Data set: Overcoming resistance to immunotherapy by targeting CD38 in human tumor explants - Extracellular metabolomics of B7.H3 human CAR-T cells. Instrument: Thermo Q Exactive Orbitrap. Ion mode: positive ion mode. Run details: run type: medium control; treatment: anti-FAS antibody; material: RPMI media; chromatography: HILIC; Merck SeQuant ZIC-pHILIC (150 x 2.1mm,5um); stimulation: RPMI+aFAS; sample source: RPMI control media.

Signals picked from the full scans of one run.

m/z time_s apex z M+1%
707.226 266 5.9e5 - -
332.112 266 5.5e5 - -
211.072 266 4.6e5 - -
114.038 267 1.9e6 - -
221.092 267 3.4e5 - -
148.039 267 3.3e5 - -
550.198 268 1.5e6 1 22
467.196 268 1.1e6 - -
198.078 268 8.9e5 - -
353.087 268 6.6e5 - -
166.050 268 6.1e5 - -
377.105 268 5.6e5 - -
267.109 268 5.2e5 - -
347.104 268 5.2e5 - -
244.118 268 5.0e5 - -
157.061 268 4.6e5 - -
264.124 268 4.0e5 - -
130.065 268 4.0e5 - -
359.175 268 3.6e5 - -
142.032 268 3.4e5 - -
329.143 270 2.7e6 1 17
140.082 270 2.3e6 - -
137.082 270 2.2e6 - -
110.071 270 1.7e6 - -
122.071 270 1.6e6 - -
154.098 270 1.6e6 - -
261.108 270 1.5e6 - -
397.081 270 1.4e6 - -
193.109 270 1.2e6 - -
155.093 270 1.1e6 - -
163.098 270 1.1e6 - -
210.134 270 1.1e6 - -
168.113 270 8.2e5 - -
148.087 270 8.1e5 - -
158.093 270 7.9e5 - -
198.096 270 7.2e5 - -
347.083 270 6.9e5 - -
111.092 270 6.7e5 - -
326.146 270 4.7e5 - -
180.113 270 4.6e5 - -
195.124 270 4.2e5 - -
437.150 270 3.6e5 - -
139.070 270 3.6e5 - -
168.150 270 3.4e5 - -
615.230 270 3.4e5 - -
182.129 270 3.2e5 - -
403.183 271 2.2e6 - -
114.100 271 1.4e6 - -
333.177 271 1.1e6 - -
469.195 271 8.3e5 - -
85.076 271 6.3e5 - -
96.044 271 3.9e5 - -
282.108 271 3.3e5 - -
370.154 271 3.2e5 - -
292.118 271 3.1e5 - -
214.071 272 1.5e6 - -
199.085 272 1.4e6 - -
96.056 272 4.7e5 - -
355.172 272 4.1e5 - -
186.160 272 3.7e5 - -
424.181 272 3.2e5 - -
114.033 273 2.3e6 - -
146.118 273 1.5e6 - -
114.061 274 3.0e6 - -
114.098 275 2.9e6 - -
114.073 275 1.9e6 - -
114.054 275 1.3e6 - -
198.078 275 1.1e6 - -
187.225 275 5.0e5 - -
200.201 275 4.8e5 - -
198.162 275 3.1e5 - -
173.092 277 1.3e6 - -
118.082 277 3.6e5 - -
86.071 278 2.4e6 - -
129.104 278 1.1e6 - -
353.135 278 9.8e5 - -
181.080 278 6.3e5 - -
100.112 278 3.8e5 - -
166.073 279 2.5e6 - -
129.066 279 2.3e6 - -
228.122 279 2.0e6 - -
212.103 279 9.9e5 - -
488.158 279 7.4e5 - -
152.022 279 6.4e5 - -
249.107 279 5.3e5 - -
220.069 279 3.8e5 - -
328.161 279 3.4e5 - -
98.071 280 3.1e6 - -
112.087 280 3.0e6 - -
101.071 280 1.8e6 - -
140.082 280 1.6e6 - -
97.076 280 1.6e6 - -
127.087 280 9.2e5 - -
125.082 280 9.0e5 - -
350.121 280 6.4e5 - -
149.082 280 4.7e5 - -
128.082 280 4.5e5 - -
193.109 280 3.7e5 - -
241.155 281 3.1e6 1 19
402.114 281 2.7e6 1 21
339.141 281 2.1e6 1 16
114.055 281 1.0e6 - -
128.034 281 8.8e5 - -
311.037 281 7.7e5 - -
441.198 281 5.4e5 - -
340.114 281 3.9e5 - -
352.198 281 3.5e5 - -
200.092 282 1.1e6 - -
198.078 282 1.0e6 - -
322.176 282 4.8e5 - -
278.087 283 1.9e6 - -
237.087 283 9.6e5 - -
170.093 283 9.3e5 - -
468.183 283 8.4e5 - -
423.189 283 8.3e5 - -
438.181 283 4.0e5 - -
226.082 285 2.1e6 - -
114.078 285 8.0e5 - -
508.186 285 4.2e5 - -
144.066 285 3.3e5 - -
114.037 287 2.4e6 - -
597.205 287 1.6e6 1 33
263.121 287 1.2e6 - -
121.078 288 1.9e6 - -
353.099 288 1.7e6 - -
198.098 288 6.5e5 - -
253.131 288 6.4e5 - -
267.077 288 6.1e5 - -
412.170 288 4.2e5 - -
90.055 288 3.4e5 - -
174.058 289 1.8e6 - -
99.055 289 5.4e5 - -
396.131 289 5.1e5 - -
326.125 289 3.7e5 - -
166.031 290 1.8e6 - -
154.098 290 1.6e6 - -
73.076 290 1.6e6 - -
166.098 290 1.5e6 - -
121.065 290 1.3e6 - -
120.088 290 1.2e6 - -
166.111 290 1.1e6 - -
120.095 290 8.8e5 - -
161.046 290 8.7e5 - -
120.072 290 7.7e5 - -
166.064 290 7.5e5 - -
352.942 290 5.5e5 - -
233.096 290 5.4e5 - -
91.053 290 5.4e5 - -
353.094 291 2.4e6 - -
706.228 291 1.0e6 1 47
158.090 291 5.8e5 - -
417.110 291 4.8e5 - -
220.043 291 4.0e5 - -
91.054 293 2.2e6 - -
246.099 293 1.7e6 - -
119.073 293 1.3e6 - -
728.211 293 1.1e6 - -
105.070 293 1.0e6 - -
411.178 293 9.8e5 - -
102.046 293 7.4e5 - -
353.294 293 5.4e5 - -
169.084 293 4.3e5 - -
155.045 293 3.8e5 - -
148.076 294 1.0e6 - -
79.054 294 6.4e5 - -
162.039 294 5.6e5 - -
166.077 295 2.6e6 - -
518.196 295 1.3e6 - -
217.064 295 1.0e6 - -
298.114 295 6.4e5 - -
464.162 295 5.2e5 - -
207.113 296 2.7e6 - -
727.208 296 2.6e6 - -
705.226 296 2.5e6 - -
114.037 296 2.4e6 - -
550.198 296 2.4e6 1 42
311.123 296 1.9e6 - -
166.029 296 1.9e6 - -
560.206 296 1.9e6 1 27
210.050 296 1.8e6 - -
166.142 296 1.6e6 - -
120.115 296 1.4e6 - -
145.084 296 1.1e6 - -
347.083 296 1.0e6 - -
329.093 296 9.9e5 - -
174.113 296 8.6e5 - -
392.076 296 8.5e5 - -
481.175 296 8.3e5 - -
202.217 296 7.7e5 - -
377.105 296 5.7e5 - -
88.278 296 5.6e5 - -
420.202 296 5.4e5 - -
189.069 296 4.6e5 - -
168.090 297 3.2e6 - -
250.092 297 2.6e6 - -
325.154 297 2.5e6 1 18
121.078 297 2.4e6 - -
77.039 297 1.5e6 - -
347.137 297 1.1e6 - -
152.108 297 8.4e5 - -
